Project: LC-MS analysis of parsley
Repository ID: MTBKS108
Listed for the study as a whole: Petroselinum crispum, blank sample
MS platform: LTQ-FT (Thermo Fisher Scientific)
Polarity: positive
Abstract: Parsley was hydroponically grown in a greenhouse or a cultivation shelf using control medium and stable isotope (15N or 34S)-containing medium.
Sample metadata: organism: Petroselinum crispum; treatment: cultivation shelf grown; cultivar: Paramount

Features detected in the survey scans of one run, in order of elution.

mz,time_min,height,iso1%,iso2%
649.2490,21.49,1.1e5,-,-
163.0599,21.49,7.9e4,-,-
877.3971,21.49,7.6e4,-,-
332.1224,21.49,6.3e4,-,-
562.9517,21.49,6.3e4,-,-
679.2028,21.49,5.0e4,-,-
959.6799,21.49,4.8e4,-,-
443.1587,21.49,4.2e4,-,-
717.7695,21.49,3.8e4,92,-
563.8324,21.49,3.7e4,-,-
520.3357,21.49,2.9e4,-,-
1124.1060,21.49,2.8e4,-,-
573.1948,21.49,2.7e4,-,-
509.6725,21.49,2.7e4,-,-
145.0494,21.54,4.6e4,-,-
1122.3598,21.54,4.1e4,-,-
602.1499,21.54,3.7e4,-,-
1127.6465,21.54,3.6e4,-,-
748.6427,21.54,3.6e4,-,-
520.4649,21.54,2.2e4,-,-
510.1759,21.58,9.4e4,48,-
360.1496,21.58,5.7e4,-,-
613.7217,21.58,5.1e4,-,-
381.0872,21.58,4.2e4,-,-
614.2225,21.64,9.9e4,30,-
406.1291,21.64,3.9e4,-,-
519.2113,21.64,3.8e4,-,-
599.2487,21.64,3.7e4,-,-
663.1952,21.64,3.5e4,-,-
388.1812,21.64,3.3e4,-,-
571.2185,21.64,3.3e4,-,-
605.1308,21.64,2.9e4,-,-
680.2252,21.64,2.6e4,-,-
606.2349,21.64,2.6e4,-,-
363.1256,21.69,6.6e4,-,-
587.1936,21.69,3.7e4,-,-
604.1258,21.69,3.3e4,-,-
576.1960,21.69,2.8e4,-,-
409.1093,21.69,2.5e4,-,-
518.8399,21.69,2.3e4,-,-
721.2380,21.96,4.3e4,-,-
566.1471,22.44,5.9e4,26,-
545.2181,22.57,2.8e4,-,-
750.2064,22.65,2.4e4,-,-
386.2014,22.85,6.2e4,-,-
1059.3749,22.85,3.1e4,-,-
513.0890,22.85,2.2e4,-,-
703.2608,23.04,9.0e4,31,-
390.1389,23.12,4.1e4,-,-
388.1807,23.23,1.9e5,15,-
728.3166,23.23,1.3e5,-,-
409.1101,23.23,9.3e4,-,-
749.2443,23.23,6.7e4,-,-
758.3277,23.23,3.8e4,-,-
371.1537,23.23,3.1e4,-,-
733.2726,23.23,2.6e4,-,-
503.1962,23.23,2.6e4,-,-
623.2754,23.28,5.7e4,26,-
614.2936,23.28,3.4e4,-,-
505.2482,23.39,1.9e5,23,-
253.1279,23.39,1.3e5,-,-
610.2908,23.39,1.0e5,15,-
631.2209,23.39,8.6e4,33,-
270.1544,23.39,7.6e4,-,-
291.0836,23.39,7.2e4,-,-
593.2640,23.39,4.4e4,-,-
385.1698,23.39,4.2e4,-,-
615.2467,23.39,3.8e4,-,-
543.2040,23.39,2.6e4,-,-
183.0861,23.44,3.1e4,-,-
464.1761,23.55,4.0e4,-,-
382.2064,23.61,1.4e5,17,-
340.1959,23.61,4.4e4,-,-
289.0678,23.61,3.5e4,-,-
474.2177,23.61,2.8e4,-,-
623.2746,23.81,1.2e5,-,-
728.3167,23.81,4.3e4,-,-
640.3025,23.81,3.8e4,-,-
409.1101,23.86,1.9e5,18,8
779.2560,23.86,1.4e5,-,-
325.1126,23.86,9.3e4,-,-
579.2479,23.86,8.0e4,24,-
371.1543,23.86,6.3e4,-,-
763.2832,23.86,5.0e4,-,-
393.1361,23.86,4.0e4,-,-
416.2116,23.86,3.6e4,-,-
794.2119,23.86,3.3e4,-,-
241.1545,23.86,3.2e4,-,-
749.2462,23.90,2.4e4,-,-
750.2097,23.96,2.3e4,-,-
420.1856,24.04,1.4e5,-,-
182.0809,24.04,8.5e4,-,-
614.2933,24.04,3.3e4,-,-
277.0678,24.04,3.2e4,-,-
256.1384,24.04,2.4e4,-,-
522.2174,24.12,9.5e4,-,-
432.1862,24.12,2.2e4,-,-
962.2417,24.26,2.3e4,-,-
383.1440,24.37,2.5e4,-,-
502.2486,24.43,3.5e4,-,-
439.1209,24.43,3.1e4,-,-
358.2067,24.43,2.2e4,-,-
268.1037,24.48,9.8e4,-,-
704.2216,24.48,3.0e4,-,-
818.2901,24.53,2.8e4,-,-
472.2377,24.59,2.0e5,21,-
382.2063,24.59,5.8e4,-,-
309.1664,24.66,6.6e4,-,-
481.1055,24.82,6.8e4,31,-
289.0679,24.82,2.3e4,-,-
538.1268,24.88,2.3e5,26,-
388.1809,24.88,6.8e4,-,-
253.1282,24.88,4.1e4,-,-
270.1545,24.88,3.6e4,-,-
631.2185,24.88,3.1e4,-,-
728.3172,24.93,9.5e4,-,-
610.2902,24.93,4.5e4,-,-
371.1545,24.93,2.9e4,-,-
629.2039,24.93,2.8e4,-,-
325.1115,24.93,2.3e4,-,-
503.1976,24.96,8.6e4,-,-
593.2635,24.96,7.4e4,-,-
385.1703,24.96,6.6e4,-,-
394.0558,24.96,4.8e4,-,-
821.2392,24.96,3.6e4,-,-
779.2594,24.96,3.0e4,-,-
563.8343,24.96,2.3e4,-,-
1048.3747,25.00,2.0e5,86,-
1038.4433,25.00,2.0e5,-,-
813.3203,25.00,1.9e5,-,-
427.1446,25.00,1.4e5,-,-
515.2799,25.00,1.2e5,-,-
830.3485,25.00,1.2e5,-,-
259.0810,25.00,1.2e5,-,-
506.2229,25.00,1.1e5,-,-
1074.3299,25.00,1.1e5,56,-
877.8061,25.00,1.1e5,-,-
490.2122,25.00,1.0e5,-,-
1047.8765,25.00,9.5e4,-,-
870.3233,25.00,8.9e4,-,-
1045.3765,25.00,8.5e4,-,-
707.7375,25.00,8.3e4,-,-
705.2353,25.00,8.0e4,32,-
863.3311,25.00,7.7e4,102,-
635.2376,25.00,5.6e4,-,-
700.7558,25.00,4.5e4,-,-
693.2571,25.00,4.5e4,52,-
614.7381,25.00,3.9e4,-,-
959.6794,25.00,3.8e4,-,-
750.2063,25.00,3.7e4,-,-
675.7487,25.00,3.6e4,-,-
441.0675,25.00,3.2e4,-,-
395.0620,25.00,3.2e4,-,-
608.2778,25.00,2.7e4,-,-
612.6505,25.00,2.7e4,-,-
467.2236,25.00,2.6e4,-,-
734.1923,25.05,1.5e5,33,-
363.1257,25.05,1.1e5,-,-
677.3307,25.05,8.1e4,-,-
417.1966,25.05,7.1e4,-,-
530.1858,25.05,5.6e4,-,-
538.6727,25.05,5.4e4,-,-
368.1033,25.05,5.1e4,-,-
562.9509,25.05,5.0e4,-,-
843.0970,25.05,4.6e4,-,-
337.1965,25.05,4.3e4,-,-
1059.3772,25.05,3.4e4,-,-
673.2250,25.05,3.3e4,-,-
967.4277,25.05,3.0e4,-,-
1124.1050,25.05,2.7e4,-,-
751.2479,25.05,2.5e4,-,-
748.6409,25.05,2.3e4,-,-
520.7148,25.05,2.3e4,-,-
663.1957,25.11,1.3e5,-,-
680.2263,25.11,5.7e4,-,-
654.2791,25.17,1.0e5,-,-
539.1309,25.22,7.9e4,-,-
756.3133,25.22,5.3e4,-,-
675.2094,25.22,4.1e4,-,-
540.1242,25.22,3.6e4,-,-
296.1697,25.37,2.4e4,-,-
297.1178,25.44,8.2e4,-,-
335.0734,25.44,5.8e4,-,-
593.2256,25.44,3.5e4,-,-
712.2862,25.49,5.0e4,31,-
437.1046,25.49,4.4e4,-,-
416.1748,25.55,1.4e5,18,-
339.0916,25.55,1.1e5,15,-
383.1443,25.55,9.9e4,-,-
321.0814,25.55,3.6e4,-,-
814.3162,25.55,2.3e4,-,-
351.1046,25.71,6.5e4,-,-
289.0681,25.71,2.2e4,-,-
268.1386,25.80,3.7e4,-,-
253.1278,25.91,3.8e4,-,-
183.0861,26.00,5.8e4,-,-
225.0967,26.07,3.1e4,-,-
297.1179,26.23,1.4e5,-,-
335.0735,26.23,1.1e5,-,-
610.2531,26.23,5.4e4,-,-
